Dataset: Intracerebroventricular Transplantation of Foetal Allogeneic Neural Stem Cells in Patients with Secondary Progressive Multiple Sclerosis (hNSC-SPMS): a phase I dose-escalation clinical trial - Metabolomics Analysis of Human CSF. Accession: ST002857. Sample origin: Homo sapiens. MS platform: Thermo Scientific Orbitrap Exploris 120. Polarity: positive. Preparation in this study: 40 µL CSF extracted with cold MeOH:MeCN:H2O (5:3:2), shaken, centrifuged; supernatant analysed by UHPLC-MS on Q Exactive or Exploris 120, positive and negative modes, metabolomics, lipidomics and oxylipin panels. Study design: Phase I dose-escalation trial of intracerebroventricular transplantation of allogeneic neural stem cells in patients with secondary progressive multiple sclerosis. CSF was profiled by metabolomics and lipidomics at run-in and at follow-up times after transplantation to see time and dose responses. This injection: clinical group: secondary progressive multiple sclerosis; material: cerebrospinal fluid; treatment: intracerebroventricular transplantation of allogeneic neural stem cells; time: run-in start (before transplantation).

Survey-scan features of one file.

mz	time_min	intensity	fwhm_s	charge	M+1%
299.0618	2.27	5.2e5	1	-	-
281.0511	2.27	2.6e5	1	-	-
124.0871	2.27	2.6e5	1	-	-
159.9692	2.27	2.3e5	2	-	-
322.0777	2.27	2.1e5	1	-	-
369.0123	2.27	2.0e5	1	-	-
808.5835	2.27	1.8e5	3	1	47
198.1852	2.27	1.7e5	1	-	-
390.9944	2.27	1.7e5	1	-	-
307.2479	2.27	1.7e5	1	-	-
310.2353	2.27	1.6e5	1	-	-
180.9898	2.27	1.3e5	2	-	-
392.3137	2.27	1.3e5	2	-	-
315.0930	2.27	1.0e5	1	-	-
186.9810	2.27	9.2e4	6	-	-
410.0156	2.27	9.2e4	1	-	-
352.3211	2.27	8.7e4	2	-	-
300.0610	2.27	8.7e4	1	-	-
264.0902	2.27	8.5e4	1	-	-
128.1184	2.27	7.7e4	2	-	-
458.9818	2.27	7.5e4	1	-	-
181.9882	2.27	7.2e4	2	-	-
138.9954	2.27	6.6e4	2	-	-
811.6028	2.27	5.9e4	4	-	-
834.5995	2.27	5.6e4	6	1	67
200.0004	2.27	4.3e4	2	-	-
327.2531	2.27	1.8e5	2	1	16
338.0739	2.27	1.7e5	1	-	-
339.0719	2.27	1.4e5	2	-	-
332.1196	2.27	9.5e4	1	-	-
373.2560	2.27	7.5e4	2	-	-
324.2745	2.27	7.2e4	1	-	-
231.1355	2.27	7.0e4	1	-	-
252.1204	2.27	5.7e4	2	-	-
367.2456	2.28	7.5e5	2	1	21
249.1825	2.28	4.6e5	1	-	-
227.2005	2.28	1.6e5	1	-	-
307.1880	2.28	1.6e5	1	-	-
179.1542	2.28	1.5e5	2	-	-
347.1830	2.28	8.6e4	1	-	-
433.0473	2.28	8.6e4	2	1	35
259.1668	2.28	5.4e4	2	-	-
345.2636	2.28	5.0e4	2	-	-
285.2036	2.28	4.8e5	1	-	-
180.0807	2.28	1.5e5	1	-	-
129.1275	2.28	1.1e5	1	-	-
237.1849	2.28	6.5e4	1	-	-
111.0204	2.29	8.6e5	11	-	-
361.2326	2.29	3.2e5	1	-	-
214.1260	2.29	2.5e5	1	-	-
299.2581	2.29	2.3e5	1	-	-
281.2475	2.29	1.3e5	1	-	-
90.0085	2.29	8.9e4	1	-	-
163.0978	2.29	7.2e4	6	-	-
264.0354	2.29	6.3e5	1	-	-
391.0912	2.29	4.1e5	1	1	16
284.5486	2.29	2.3e5	1	-	-
481.0607	2.29	1.5e5	1	-	-
435.0550	2.29	1.3e5	1	-	-
845.1131	2.29	9.6e4	1	1	63
512.9980	2.29	8.8e4	1	-	-
840.1581	2.29	5.7e4	4	-	-
841.1565	2.29	5.3e4	6	-	-
842.1559	2.29	5.2e4	4	-	-
918.1535	2.29	5.0e4	10	-	-
210.1852	2.29	4.5e4	2	-	-
316.2248	2.29	7.4e5	1	1	20
186.1852	2.29	5.7e5	1	-	-
558.1349	2.29	4.0e5	1	-	-
294.2428	2.29	4.0e5	1	1	15
327.2143	2.29	3.4e5	2	1	17
195.1016	2.29	2.3e5	1	-	-
199.1693	2.29	1.9e5	1	-	-
523.0975	2.29	1.6e5	1	1	34
363.2144	2.29	5.0e4	1	-	-
350.3054	2.30	2.0e5	1	-	-
99.0138	2.30	9.7e4	2	-	-
423.1990	2.30	7.9e4	2	-	-
415.0367	2.30	6.3e4	3	-	-
195.1380	2.30	4.9e4	1	-	-
182.0092	2.30	3.5e5	1	-	-
299.0617	2.30	2.5e5	2	-	-
244.2272	2.30	1.3e5	1	-	-
205.0171	2.30	1.2e5	7	-	-
491.0853	2.30	1.2e5	1	1	19
159.9692	2.30	1.0e5	4	-	-
857.1859	2.30	9.7e4	3	-	-
858.1863	2.30	9.0e4	2	-	-
281.0510	2.30	8.2e4	1	-	-
322.0777	2.30	7.4e4	2	-	-
365.1934	2.30	6.9e4	1	-	-
852.2302	2.30	6.2e4	3	1	72
163.9905	2.30	5.4e4	6	-	-
211.1692	2.30	4.9e4	2	-	-
315.0931	2.31	4.0e5	1	-	-
509.0740	2.31	2.2e5	1	1	26
225.0429	2.31	1.3e5	1	-	-
503.0660	2.31	1.2e5	1	-	-
90.0085	2.31	9.5e4	4	-	-
248.0589	2.31	8.6e4	2	-	-
373.0805	2.31	4.9e4	3	-	-
113.0711	2.31	4.3e5	1	-	-
124.0870	2.31	3.6e5	1	-	-
83.0605	2.31	3.2e5	1	-	-
355.0700	2.31	2.5e5	2	1	18
325.2010	2.31	1.9e5	1	-	-
304.8943	2.31	1.6e5	6	-	-
912.1977	2.31	1.4e5	5	1	83
260.0181	2.31	9.4e4	1	-	-
317.2088	2.31	6.3e4	1	-	-
100.1123	2.31	6.2e4	11	-	-
152.9949	2.31	5.1e4	12	-	-
276.1594	2.32	6.7e5	1	1	16
347.1830	2.32	2.6e5	1	-	-
473.0400	2.32	2.2e5	1	1	31
451.0579	2.32	1.2e5	1	1	34
99.0138	2.32	9.7e4	1	-	-
388.2823	2.32	9.4e4	2	-	-
253.1798	2.32	8.7e4	1	-	-
859.1845	2.32	5.8e4	4	1	50
468.0845	2.32	5.3e4	2	-	-
89.0084	2.32	4.6e4	5	-	-
406.2929	2.32	1.9e5	4	1	25
372.8818	2.32	7.2e4	5	-	-
179.0927	2.32	7.0e4	2	-	-
292.2246	2.32	4.9e4	2	-	-
289.1411	2.33	4.0e5	1	-	-
485.1128	2.33	3.9e5	1	1	35
404.2772	2.33	2.0e5	1	1	19
186.1852	2.33	1.4e5	1	-	-
304.2247	2.33	1.3e5	1	-	-
364.2847	2.33	9.2e4	1	-	-
427.0887	2.33	8.9e4	1	-	-
480.1574	2.33	5.9e4	1	-	-
321.2400	2.33	4.5e4	9	-	-
357.0493	2.33	2.4e5	2	-	-
359.2405	2.33	1.9e5	1	-	-
354.2850	2.33	1.6e5	1	-	-
368.3159	2.33	1.1e5	2	-	-
358.0482	2.33	4.9e4	2	-	-
124.0871	2.34	3.9e5	1	-	-
595.1374	2.34	1.5e5	3	1	51
371.2405	2.34	1.2e5	1	-	-
440.8693	2.34	6.7e4	5	-	-
429.0888	2.34	6.8e5	1	-	-
407.1830	2.34	6.2e5	1	1	26
390.2980	2.34	4.5e5	5	1	23
644.1902	2.34	4.3e5	3	1	48
178.0685	2.34	2.6e5	1	-	-
251.1279	2.34	1.6e5	1	-	-
455.1598	2.34	1.5e5	1	-	-
99.0138	2.34	8.6e4	2	-	-
336.2509	2.34	7.7e4	2	-	-
111.5220	2.34	5.8e4	4	-	-
709.0913	2.34	5.6e4	4	1	71
361.5581	2.34	5.6e4	2	2	59
671.1269	2.34	5.3e4	3	1	48
972.1648	2.34	5.1e4	4	1	75
449.1639	2.34	2.8e5	1	-	-
319.2244	2.34	1.9e5	1	1	19
649.1455	2.34	1.9e5	3	1	52
294.2639	2.34	1.3e5	1	-	-
381.2612	2.34	1.2e5	1	1	23
393.2612	2.34	1.1e5	4	1	28
717.1329	2.34	8.2e4	3	1	61
382.0713	2.34	6.5e4	2	2	59
442.2589	2.35	6.3e5	1	1	28
397.2010	2.35	5.4e5	1	-	-
309.2061	2.35	4.2e5	1	-	-
440.2432	2.35	2.7e5	1	-	-
198.1852	2.35	2.3e5	1	-	-
255.1930	2.35	1.5e5	1	-	-
263.1279	2.35	1.4e5	1	-	-
435.1571	2.35	1.2e5	1	-	-
332.3313	2.35	1.2e5	4	1	24
523.2516	2.35	1.2e5	2	-	-
716.1937	2.35	5.9e4	3	-	-
145.9792	2.35	5.7e4	6	-	-
653.1250	2.35	4.3e4	4	-	-
280.2635	2.35	3.7e5	2	1	19
388.2823	2.35	3.3e5	1	1	19
366.3003	2.35	9.5e4	1	-	-
197.1536	2.35	9.4e4	1	-	-
320.2561	2.36	5.6e5	2	1	17
80.0495	2.36	2.7e5	6	-	-
431.2980	2.36	9.5e4	1	-	-
209.1536	2.36	7.9e5	1	-	-
387.2718	2.36	2.4e5	1	1	21
382.3164	2.36	5.3e4	1	-	-
343.2456	2.37	6.0e5	1	1	17
113.0711	2.37	5.7e5	1	-	-
124.0871	2.37	4.6e5	2	-	-
637.1092	2.37	3.3e5	1	1	48
83.0605	2.37	3.1e5	2	-	-
243.1356	2.37	1.4e5	1	-	-
338.2901	2.37	9.0e4	1	-	-
352.8976	2.37	7.9e4	14	-	-
579.1057	2.37	6.7e4	3	1	43
99.0138	2.37	5.6e4	2	-	-
277.2374	2.37	4.9e5	1	1	15
294.2640	2.37	3.8e5	1	-	-
249.1850	2.37	3.7e5	1	1	14
211.1094	2.37	1.1e5	1	-	-
111.0919	2.37	7.2e4	3	-	-
488.8726	2.37	5.9e4	8	-	-
556.8602	2.37	5.2e4	7	-	-
289.1540	2.38	8.6e5	1	1	13
330.1805	2.38	1.1e5	1	-	-
312.2298	2.38	7.6e4	1	-	-
340.2612	2.38	5.0e4	1	-	-
241.1774	2.38	8.0e5	1	-	-
85.0762	2.38	6.7e5	1	-	-
235.1693	2.38	5.5e5	1	-	-
219.1955	2.38	2.0e5	1	-	-
101.0712	2.38	1.1e5	3	-	-
420.8851	2.38	9.2e4	8	-	-
210.1853	2.38	5.6e4	1	-	-
653.2099	2.38	4.8e4	2	-	-
939.5966	2.38	4.4e4	2	1	67
487.0921	2.38	3.3e5	1	1	28
355.2844	2.38	3.1e5	1	-	-
277.1799	2.38	1.0e5	1	-	-
335.2194	2.38	7.2e4	4	-	-
278.2478	2.38	6.9e4	2	-	-
407.1831	2.38	5.6e4	2	-	-
577.1059	2.38	5.2e4	2	-	-
349.2350	2.38	4.7e4	1	-	-
835.1232	2.38	4.6e4	3	-	-
296.2585	2.39	7.5e5	1	1	18
931.2045	2.39	6.0e5	3	1	77
357.3000	2.39	4.2e5	1	1	22
926.2488	2.39	1.8e5	3	1	83
204.1383	2.39	1.8e5	1	-	-
639.1062	2.39	1.2e5	2	1	38
206.1006	2.39	9.9e4	1	-	-
339.2894	2.39	9.2e4	1	-	-
762.1810	2.39	7.6e4	2	1	54
632.1540	2.39	6.2e4	2	-	-
745.1544	2.39	6.1e4	2	1	65
257.2111	2.39	5.9e4	1	-	-
375.3106	2.39	7.0e4	1	-	-
163.0754	2.39	5.3e4	1	-	-
417.3453	2.40	5.7e5	1	1	26
149.0448	2.40	3.7e5	1	-	-
465.2801	2.40	2.3e5	2	1	25
702.8640	2.40	1.4e5	5	1	13
124.0871	2.40	6.6e5	1	-	-
294.9390	2.40	4.3e5	14	-	-
406.1386	2.40	4.2e5	1	1	25
443.0313	2.40	4.0e5	1	1	32
83.0605	2.40	3.9e5	1	-	-
369.2248	2.40	3.6e5	1	-	-
190.0714	2.40	3.1e5	2	-	-
135.0030	2.40	3.1e5	1	-	-
415.0872	2.40	3.1e5	1	-	-
433.0757	2.40	2.4e5	1	1	24
224.0633	2.40	2.3e5	1	-	-
741.1959	2.40	1.7e5	1	-	-
281.0510	2.40	1.5e5	1	-	-
742.1968	2.40	1.4e5	1	-	-
465.0132	2.40	1.4e5	2	1	30
427.0678	2.40	1.2e5	1	-	-
140.0683	2.40	1.0e5	1	-	-
547.0701	2.40	1.0e5	1	-	-
393.1054	2.40	7.6e4	1	-	-
375.0949	2.40	7.4e4	1	-	-
168.0550	2.40	7.3e4	1	-	-
683.0436	2.40	6.0e4	1	-	-
406.9526	2.40	5.9e4	4	-	-
363.9298	2.40	5.6e4	5	-	-
300.0784	2.40	5.3e4	1	-	-
125.0711	2.40	5.0e4	7	-	-
73.0465	2.40	4.7e4	1	-	-
132.9873	2.40	4.3e4	1	-	-
167.0554	2.41	7.7e5	1	-	-
298.0820	2.41	5.9e5	1	-	-
566.8889	2.41	2.4e5	6	1	16
396.0702	2.41	8.9e4	1	-	-
242.5324	2.41	6.7e4	2	-	-
322.2717	2.41	6.4e4	2	-	-
159.9690	2.41	5.7e4	1	-	-
434.1697	2.41	5.6e4	1	-	-
338.1090	2.41	5.5e4	1	-	-
169.0522	2.41	4.5e4	2	-	-
463.2644	2.41	3.8e5	1	1	28
209.1536	2.41	1.5e5	1	-	-
599.2396	2.41	1.3e5	1	-	-
540.8897	2.41	1.1e5	8	-	-
282.2791	2.41	6.9e4	2	-	-
445.2562	2.41	6.8e4	1	-	-
383.2041	2.42	8.2e5	1	1	17
373.2949	2.42	4.8e5	1	1	20
390.3216	2.42	3.8e5	1	1	21
221.0844	2.42	1.9e5	1	-	-
367.2454	2.42	1.4e5	1	-	-
110.5219	2.42	1.4e5	2	-	-
109.0225	2.42	1.1e5	2	-	-
361.2222	2.42	1.1e5	1	-	-
912.1976	2.42	9.0e4	1	-	-
555.0796	2.42	4.5e5	1	1	30
239.0950	2.42	3.4e5	1	-	-
795.2038	2.42	1.6e5	1	1	59
509.0738	2.42	1.6e5	1	1	37
192.0841	2.42	1.0e5	2	-	-
776.2321	2.42	9.7e4	3	-	-
593.1580	2.42	6.7e4	2	-	-
917.1530	2.42	6.1e4	11	-	-
368.3160	2.42	5.9e4	1	-	-
88.1122	2.42	5.8e4	6	-	-
250.1802	2.43	6.6e5	1	-	-
790.2486	2.43	1.4e5	2	1	58
366.3004	2.43	1.3e5	2	-	-
145.9792	2.43	7.0e4	3	-	-
631.0778	2.43	2.7e5	1	-	-
567.0614	2.43	2.6e5	1	-	-
388.2823	2.43	2.3e5	2	-	-
103.9555	2.43	2.0e5	3	-	-
585.0724	2.43	1.8e5	2	-	-
521.1185	2.43	7.0e5	1	1	38
637.1091	2.43	6.4e5	1	1	51
583.0931	2.43	1.7e5	2	-	-
632.1540	2.43	1.6e5	1	-	-
547.0590	2.43	1.0e5	2	-	-
150.1277	2.44	6.7e4	4	-	-
217.1046	2.44	1.2e5	9	-	-
727.1404	2.44	1.0e5	1	-	-
356.0692	2.45	4.4e5	4	-	-
556.1554	2.45	6.0e5	1	1	36
778.1543	2.45	4.6e5	4	-	-
308.0258	2.45	4.4e5	3	-	-
739.1062	2.45	2.8e5	4	1	68
716.2287	2.45	2.3e5	3	-	-
149.0233	2.45	2.0e5	2	-	-
540.8895	2.45	1.6e5	1	-	-
249.0585	2.45	1.3e5	4	-	-
309.0252	2.45	6.4e4	2	-	-
692.1452	2.46	5.4e5	3	-	-
691.1393	2.46	4.3e5	3	-	-
734.2419	2.46	3.0e5	3	-	-
726.1415	2.46	2.4e5	6	-	-
447.0996	2.46	2.1e5	4	-	-
73.0465	2.46	9.6e4	3	-	-
401.2873	2.46	4.9e5	1	-	-
733.1468	2.46	3.6e5	2	-	-
373.0805	2.46	2.1e5	4	-	-
248.0590	2.47	8.0e5	4	-	-
359.0285	2.47	4.8e5	4	1	22
322.0778	2.47	4.7e5	4	-	-
844.1445	2.47	3.8e5	4	-	-
300.0611	2.47	2.3e5	2	-	-
397.2834	2.47	2.2e5	2	-	-
250.0557	2.47	1.1e5	3	-	-
176.9174	2.47	8.6e4	3	-	-
224.0633	2.47	8.9e5	3	-	-
315.0930	2.47	8.0e5	3	-	-
389.1121	2.47	7.8e5	1	-	-
299.0617	2.47	7.8e5	4	-	-
357.2614	2.47	7.1e5	1	-	-
298.0817	2.47	5.6e5	3	-	-
357.0670	2.47	4.6e5	3	-	-
693.1465	2.47	3.5e5	2	1	59
281.0516	2.47	2.4e5	3	-	-
149.0449	2.47	1.8e5	2	-	-
264.0902	2.47	1.7e5	2	-	-
301.0585	2.47	1.0e5	3	-	-
725.1418	2.47	5.0e5	6	-	-
382.0446	2.47	3.8e5	4	-	-
370.0569	2.47	2.0e5	4	2	68
317.0902	2.47	1.5e5	2	-	-
717.2292	2.47	1.4e5	4	-	-
141.9586	2.48	1.1e5	4	-	-
724.1443	2.48	5.2e5	6	-	-
779.1543	2.48	1.7e5	4	-	-
388.2821	2.48	1.5e5	1	-	-
261.1309	2.48	1.2e5	8	-	-
843.1439	2.49	5.9e5	4	-	-
732.1485	2.49	4.8e5	4	-	-
845.1429	2.49	2.5e5	4	1	66
797.1387	2.49	1.2e5	1	-	-
112.0181	2.49	1.2e5	5	-	-
326.3780	2.49	1.0e5	2	-	-
145.9855	2.49	5.4e5	5	-	-
569.2514	2.49	3.4e5	1	-	-
269.2088	2.49	1.3e5	1	-	-
88.1122	2.49	1.1e5	4	-	-
79.0291	2.49	1.1e5	6	-	-
80.0370	2.50	2.4e5	6	-	-
88.0758	2.50	9.8e4	1	-	-
98.5122	2.50	5.8e5	5	-	-
69.0447	2.50	1.4e5	8	-	-
110.5215	2.50	9.2e4	1	-	-
394.3292	2.50	8.5e4	2	-	-
67.0416	2.50	8.1e4	3	-	-
786.6010	2.50	8.0e4	5	-	-
147.9837	2.51	3.6e5	2	-	-
531.3507	2.51	1.5e5	1	-	-
845.1140	2.51	1.2e5	2	1	71
778.2311	2.51	9.1e4	4	-	-
630.1924	2.51	7.1e4	5	-	-
391.1087	2.51	6.8e4	4	-	-
